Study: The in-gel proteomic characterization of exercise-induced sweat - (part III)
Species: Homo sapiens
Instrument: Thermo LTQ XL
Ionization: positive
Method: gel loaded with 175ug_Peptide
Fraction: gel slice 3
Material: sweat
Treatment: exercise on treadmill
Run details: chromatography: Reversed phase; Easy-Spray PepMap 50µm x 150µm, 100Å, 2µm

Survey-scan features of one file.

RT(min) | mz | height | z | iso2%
55.42 | 1547.648 | 3.4e3 | - | -
55.42 | 819.289 | 2.7e3 | - | -
55.44 | 1547.150 | 1.2e4 | - | -
55.44 | 991.524 | 4.0e3 | - | -
55.44 | 481.205 | 3.8e3 | - | -
55.46 | 1112.982 | 5.7e3 | - | -
55.46 | 1842.785 | 4.2e3 | - | -
55.46 | 1552.643 | 2.7e3 | - | -
55.50 | 1553.649 | 7.9e3 | - | -
55.50 | 353.231 | 2.3e3 | - | -
55.52 | 1115.984 | 5.5e3 | - | -
55.52 | 528.193 | 4.6e3 | - | -
55.52 | 1198.614 | 3.0e3 | - | -
55.54 | 1581.653 | 3.4e3 | - | -
55.54 | 360.029 | 3.2e3 | - | -
55.57 | 429.089 | 3.7e3 | - | -
55.57 | 682.885 | 3.1e3 | - | -
55.61 | 664.343 | 2.7e3 | - | -
55.63 | 370.883 | 3.1e3 | - | -
55.70 | 486.283 | 5.7e3 | - | -
55.73 | 685.231 | 3.0e3 | - | -
55.79 | 383.241 | 7.7e3 | - | -
55.79 | 1113.184 | 4.9e3 | - | -
55.84 | 879.442 | 6.1e3 | - | -
55.95 | 1112.983 | 5.6e3 | - | -
55.97 | 453.989 | 5.8e3 | - | -
55.97 | 551.258 | 3.3e3 | - | -
56.00 | 1112.784 | 6.6e3 | - | -
56.00 | 1116.385 | 5.6e3 | - | -
56.04 | 1115.982 | 3.9e3 | - | -
56.08 | 1380.731 | 3.7e3 | - | -
56.11 | 400.985 | 4.4e3 | - | -
56.17 | 780.373 | 3.5e3 | - | -
56.17 | 415.037 | 3.4e3 | - | -
56.24 | 455.226 | 1.3e4 | - | -
56.32 | 1377.337 | 9.4e3 | 2 | -
56.32 | 1564.019 | 6.8e3 | - | -
56.32 | 1521.008 | 4.9e3 | - | -
56.41 | 1377.586 | 1.3e4 | 2 | -
56.41 | 1836.446 | 1.1e4 | 1 | -
56.41 | 1739.748 | 8.9e3 | - | -
56.41 | 1836.113 | 8.6e3 | 1 | -
56.41 | 1563.354 | 6.6e3 | 1 | -
56.41 | 1739.082 | 6.6e3 | - | -
56.41 | 1617.035 | 6.6e3 | 3 | -
56.50 | 1836.781 | 1.3e4 | - | -
56.50 | 422.291 | 1.1e4 | - | -
56.50 | 351.233 | 7.5e3 | - | -
56.50 | 1739.417 | 6.9e3 | 1 | -
56.50 | 387.254 | 5.0e3 | - | -
56.61 | 369.243 | 1.3e4 | 1 | -
56.61 | 685.231 | 4.0e3 | - | -
56.61 | 374.854 | 2.8e3 | - | -
56.66 | 1563.686 | 6.3e3 | - | -
56.69 | 1112.983 | 8.4e3 | - | -
56.69 | 1642.720 | 4.7e3 | - | -
56.69 | 1380.730 | 3.9e3 | - | -
56.69 | 1627.036 | 3.2e3 | - | -
56.87 | 433.233 | 1.9e4 | - | -
56.87 | 519.158 | 1.6e4 | - | -
56.87 | 425.178 | 1.4e4 | - | -
56.87 | 569.214 | 1.2e4 | - | -
56.87 | 493.200 | 1.1e4 | - | -
56.87 | 581.201 | 8.6e3 | - | -
56.87 | 486.253 | 7.0e3 | - | -
56.87 | 466.204 | 6.9e3 | - | -
56.87 | 497.176 | 6.7e3 | - | -
56.87 | 489.217 | 5.5e3 | - | -
56.87 | 682.896 | 3.1e3 | - | -
56.87 | 360.029 | 2.6e3 | - | -
57.02 | 503.185 | 1.4e4 | - | -
57.02 | 481.204 | 3.9e3 | - | -
57.16 | 407.280 | 2.0e4 | - | -
57.16 | 477.208 | 4.1e3 | - | -
57.40 | 1113.183 | 3.9e3 | - | -
57.46 | 404.241 | 1.5e4 | - | -
57.46 | 1551.746 | 4.7e3 | - | -
57.46 | 1116.583 | 4.0e3 | - | -
57.52 | 1578.936 | 4.0e3 | - | -
57.54 | 467.168 | 4.7e3 | - | -
57.60 | 1618.034 | 6.0e3 | - | -
57.60 | 475.158 | 4.4e3 | - | -
57.69 | 351.263 | 2.1e4 | - | -
57.76 | 1521.786 | 3.5e3 | - | -
57.84 | 391.210 | 1.1e4 | - | -
57.84 | 354.985 | 2.1e3 | - | -
57.95 | 353.231 | 2.2e4 | - | -
57.95 | 381.226 | 2.2e4 | - | -
57.95 | 1052.555 | 2.0e4 | 1 | -
57.95 | 351.215 | 1.8e4 | - | -
57.95 | 825.427 | 1.7e4 | - | -
57.95 | 369.226 | 1.2e4 | - | -
57.95 | 710.399 | 1.1e4 | - | -
57.95 | 1508.788 | 9.9e3 | 1 | -
57.95 | 597.316 | 8.4e3 | - | -
57.95 | 515.262 | 8.3e3 | - | -
57.95 | 367.210 | 8.2e3 | - | -
57.95 | 397.239 | 7.8e3 | - | -
57.95 | 1113.384 | 7.1e3 | - | -
57.95 | 351.179 | 5.8e3 | - | -
57.95 | 381.244 | 5.7e3 | - | -
57.95 | 425.215 | 4.7e3 | - | -
57.95 | 385.257 | 4.5e3 | - | -
57.95 | 407.205 | 4.4e3 | - | -
57.95 | 409.257 | 3.9e3 | - | -
57.95 | 353.194 | 3.9e3 | - | -
57.95 | 379.210 | 3.8e3 | - | -
57.95 | 528.193 | 3.8e3 | - | -
57.95 | 395.205 | 3.2e3 | - | -
58.11 | 383.260 | 1.4e4 | - | -
58.11 | 383.241 | 1.3e4 | - | -
58.11 | 441.210 | 1.2e4 | - | -
58.11 | 382.260 | 9.6e3 | - | -
58.11 | 383.205 | 9.3e3 | - | -
58.11 | 427.267 | 9.3e3 | - | -
58.11 | 413.234 | 9.3e3 | - | -
58.11 | 381.189 | 7.8e3 | - | -
58.11 | 365.194 | 4.6e3 | - | -
58.11 | 369.190 | 3.6e3 | - | -
58.11 | 409.220 | 3.6e3 | - | -
58.11 | 1731.742 | 2.9e3 | - | -
58.11 | 451.271 | 2.6e3 | - | -
58.25 | 422.291 | 9.3e3 | - | -
58.25 | 351.232 | 5.4e3 | - | -
58.25 | 621.156 | 4.1e3 | - | -
58.40 | 387.253 | 8.4e3 | - | -
58.55 | 391.285 | 1.6e4 | - | -
58.55 | 415.234 | 3.4e3 | - | -
58.55 | 475.379 | 1.5e3 | - | -
58.55 | 367.993 | 8.9e2 | - | -
58.70 | 680.464 | 7.3e3 | - | -
58.70 | 404.301 | 1.5e3 | - | -
58.70 | 369.264 | 1.1e3 | - | -
58.86 | 352.340 | 1.6e3 | - | -
59.02 | 737.503 | 2.2e4 | 1 | -
59.02 | 531.144 | 1.8e3 | - | -
59.02 | 388.340 | 1.6e3 | - | -
59.18 | 707.456 | 8.0e3 | - | -
59.18 | 845.524 | 7.8e3 | 1 | -
59.18 | 603.408 | 1.9e3 | - | -
59.18 | 357.283 | 8.2e2 | - | -
59.18 | 727.425 | 6.3e2 | - | -
59.34 | 765.497 | 3.9e3 | - | -
59.34 | 661.450 | 2.4e3 | - | -
59.34 | 509.272 | 2.0e3 | - | -
59.34 | 855.592 | 1.7e3 | - | -
59.34 | 683.398 | 9.8e2 | - | -
59.51 | 911.628 | 1.6e4 | 1 | 13
59.51 | 757.471 | 1.3e4 | 1 | -
59.51 | 419.316 | 9.8e3 | 1 | -
59.51 | 801.497 | 5.9e3 | 1 | -
59.51 | 823.539 | 5.3e3 | 1 | -
59.51 | 741.440 | 4.3e3 | - | -
59.51 | 405.262 | 2.6e3 | - | -
59.51 | 550.628 | 2.0e3 | 1 | -
59.51 | 355.266 | 6.6e2 | - | -
59.51 | 444.457 | 3.3e2 | - | -
59.67 | 969.670 | 1.5e4 | - | -
59.67 | 648.647 | 2.2e3 | - | -
59.83 | 755.455 | 1.6e3 | - | -
59.83 | 486.504 | 5.4e2 | - | -
59.83 | 859.606 | 4.9e2 | - | -
59.83 | 389.343 | 2.9e2 | - | -
60.00 | 441.298 | 1.7e4 | 1 | 4
60.16 | 352.340 | 4.9e3 | - | -
60.16 | 639.629 | 4.5e3 | 1 | -
60.16 | 507.514 | 1.6e3 | - | -
60.32 | 393.287 | 4.1e3 | - | -
60.32 | 383.331 | 3.3e3 | 1 | -
60.32 | 371.102 | 3.1e3 | - | -
60.32 | 768.539 | 2.8e3 | - | -
60.32 | 607.176 | 1.5e3 | - | -
60.32 | 531.145 | 1.4e3 | 1 | -
60.32 | 603.535 | 1.0e3 | 1 | -
60.32 | 577.520 | 9.1e2 | - | -
60.32 | 369.352 | 9.0e2 | - | -
60.32 | 551.504 | 6.8e2 | - | -
60.32 | 369.280 | 5.7e2 | - | -
60.32 | 523.472 | 4.7e2 | - | -
60.48 | 357.148 | 2.0e3 | - | -
60.48 | 356.070 | 1.6e3 | - | -
60.48 | 367.337 | 1.4e3 | - | -
60.48 | 367.993 | 1.1e3 | - | -
60.48 | 357.067 | 9.6e2 | - | -
60.48 | 513.134 | 8.6e2 | - | -
60.48 | 419.995 | 6.9e2 | - | -
60.48 | 385.347 | 6.5e2 | - | -
60.48 | 1216.538 | 4.9e2 | - | -
60.72 | 1087.582 | 3.4e3 | 1 | -
60.72 | 1196.610 | 3.1e3 | 1 | 22
60.72 | 580.274 | 2.2e3 | - | -
60.72 | 748.365 | 1.9e3 | - | -
60.72 | 1161.912 | 1.5e3 | - | -
60.72 | 1161.241 | 9.8e2 | - | -
60.72 | 353.249 | 6.4e2 | - | -
60.72 | 412.046 | 6.3e2 | - | -
60.79 | 397.276 | 6.2e3 | 1 | -
60.79 | 383.296 | 5.6e3 | 1 | -
60.79 | 369.142 | 2.5e3 | - | -
60.79 | 481.205 | 1.4e3 | - | -
60.79 | 387.153 | 1.3e3 | - | -
60.79 | 399.291 | 1.1e3 | - | -
60.79 | 393.244 | 1.0e3 | - | -
60.79 | 1380.732 | 9.2e2 | - | -
60.79 | 411.255 | 9.0e2 | - | -
60.79 | 392.158 | 8.2e2 | - | -
60.79 | 505.104 | 7.7e2 | - | -
60.79 | 351.215 | 7.2e2 | - | -
60.79 | 361.026 | 5.9e2 | - | -
60.79 | 710.400 | 5.9e2 | - | -
60.87 | 395.260 | 7.6e3 | 1 | 61
60.87 | 457.273 | 5.0e3 | 1 | -
60.87 | 379.265 | 4.5e3 | - | -
60.87 | 966.949 | 1.3e3 | - | -
60.87 | 381.260 | 1.2e3 | - | -
60.87 | 658.240 | 1.0e3 | - | -
60.87 | 360.029 | 8.6e2 | - | -
60.87 | 728.431 | 7.5e2 | - | -
60.87 | 411.291 | 5.9e2 | - | -
61.01 | 366.141 | 5.6e3 | - | -
61.01 | 365.286 | 4.6e3 | 1 | -
61.01 | 1390.731 | 4.2e3 | - | -
61.01 | 383.267 | 7.9e2 | - | -
61.17 | 1394.728 | 7.2e3 | 2 | -
61.17 | 360.325 | 6.5e3 | 1 | -
61.17 | 1398.727 | 5.6e3 | - | -
61.17 | 1390.980 | 5.6e3 | - | -
61.17 | 1398.475 | 4.2e3 | 2 | -
61.17 | 1399.227 | 4.0e3 | - | -
61.17 | 1113.188 | 3.3e3 | - | -
61.17 | 1391.483 | 2.8e3 | - | -
61.17 | 374.304 | 1.8e3 | - | -
61.17 | 1162.245 | 1.5e3 | - | -
61.34 | 1116.384 | 7.8e3 | - | -
61.34 | 1115.785 | 6.9e3 | - | -
61.34 | 1394.479 | 6.7e3 | 2 | -
61.34 | 551.258 | 6.1e3 | - | -
61.34 | 437.215 | 4.1e3 | - | -
61.34 | 1201.692 | 3.6e3 | 1 | -
61.34 | 657.237 | 3.5e3 | - | -
61.34 | 1118.782 | 2.8e3 | - | -
61.34 | 367.301 | 2.8e3 | - | -
61.34 | 409.220 | 2.8e3 | - | -
61.34 | 590.327 | 1.5e3 | - | -
61.50 | 779.370 | 1.3e4 | 1 | -
61.50 | 1115.985 | 9.7e3 | - | -
61.50 | 1116.586 | 5.6e3 | - | -
61.50 | 1119.784 | 4.9e3 | - | -
61.50 | 409.272 | 4.7e3 | - | -
61.50 | 758.417 | 4.6e3 | - | -
61.50 | 1112.785 | 3.7e3 | - | -
61.50 | 932.483 | 3.0e3 | - | -
61.50 | 429.241 | 2.3e3 | - | -
61.66 | 413.267 | 8.4e3 | - | -
61.66 | 1119.182 | 7.7e3 | - | -
61.66 | 1119.584 | 5.7e3 | - | -
61.66 | 421.330 | 1.9e3 | - | -
61.66 | 480.221 | 1.8e3 | - | -
61.66 | 1046.571 | 1.8e3 | - | -
61.72 | 1115.584 | 4.0e3 | - | -
61.72 | 1120.567 | 3.9e3 | - | -
61.72 | 399.179 | 3.1e3 | - | -
61.73 | 1116.181 | 1.2e4 | - | -
61.73 | 1118.981 | 8.1e3 | - | -
61.76 | 878.439 | 1.4e4 | 1 | -
61.76 | 1119.383 | 7.7e3 | - | -
61.80 | 1045.567 | 4.4e3 | - | -
61.80 | 664.342 | 4.1e3 | - | -
61.84 | 1119.985 | 3.5e3 | - | -
61.84 | 357.148 | 2.4e3 | - | -
61.88 | 1116.984 | 3.4e3 | - | -
61.88 | 385.143 | 2.9e3 | - | -
61.90 | 991.523 | 4.5e3 | - | -
61.90 | 666.285 | 2.4e3 | - | -
61.94 | 441.298 | 2.2e3 | - | -
62.02 | 420.993 | 1.4e3 | - | -
62.06 | 388.895 | 1.1e3 | - | -
62.09 | 374.854 | 2.1e3 | - | -
62.14 | 374.904 | 1.6e3 | - | -
62.20 | 378.897 | 1.0e3 | - | -
62.26 | 368.845 | 1.2e3 | - | -
62.26 | 368.886 | 1.0e3 | - | -
62.27 | 358.890 | 1.9e3 | - | -
62.30 | 352.873 | 2.2e3 | - | -
62.30 | 503.108 | 1.2e3 | - | -
62.31 | 356.894 | 1.8e3 | - | -
62.31 | 428.842 | 1.3e3 | - | -
62.41 | 1521.904 | 1.3e3 | - | -
62.43 | 370.883 | 3.9e3 | - | -
62.44 | 376.900 | 8.2e3 | - | -
62.44 | 452.882 | 1.4e3 | - | -
62.54 | 416.037 | 1.2e3 | - | -
62.62 | 639.630 | 9.8e3 | 1 | -
62.70 | 352.794 | 1.3e3 | - | -
62.70 | 401.985 | 1.1e3 | - | -
62.75 | 475.004 | 1.6e3 | - | -
62.80 | 682.884 | 1.2e3 | - | -
62.87 | 1841.447 | 1.3e3 | - | -
62.89 | 352.872 | 1.7e3 | - | -
63.03 | 401.789 | 1.7e3 | - | -
63.08 | 503.108 | 1.1e3 | - | -
63.14 | 394.302 | 1.5e3 | - | -
63.16 | 613.677 | 9.2e2 | - | -
63.29 | 392.841 | 9.8e2 | - | -
63.32 | 372.836 | 1.2e3 | - | -
63.32 | 374.854 | 9.2e2 | - | -
63.41 | 376.845 | 1.1e3 | - | -
63.48 | 369.123 | 9.5e2 | - | -
63.50 | 359.789 | 1.0e3 | - | -
63.56 | 419.756 | 1.6e3 | - | -
63.59 | 350.788 | 1.3e3 | - | -
63.62 | 352.872 | 1.6e3 | - | -
63.64 | 367.837 | 8.8e2 | - | -
63.72 | 420.993 | 1.1e3 | - | -
63.75 | 414.270 | 9.1e2 | - | -
63.75 | 401.985 | 8.5e2 | - | -
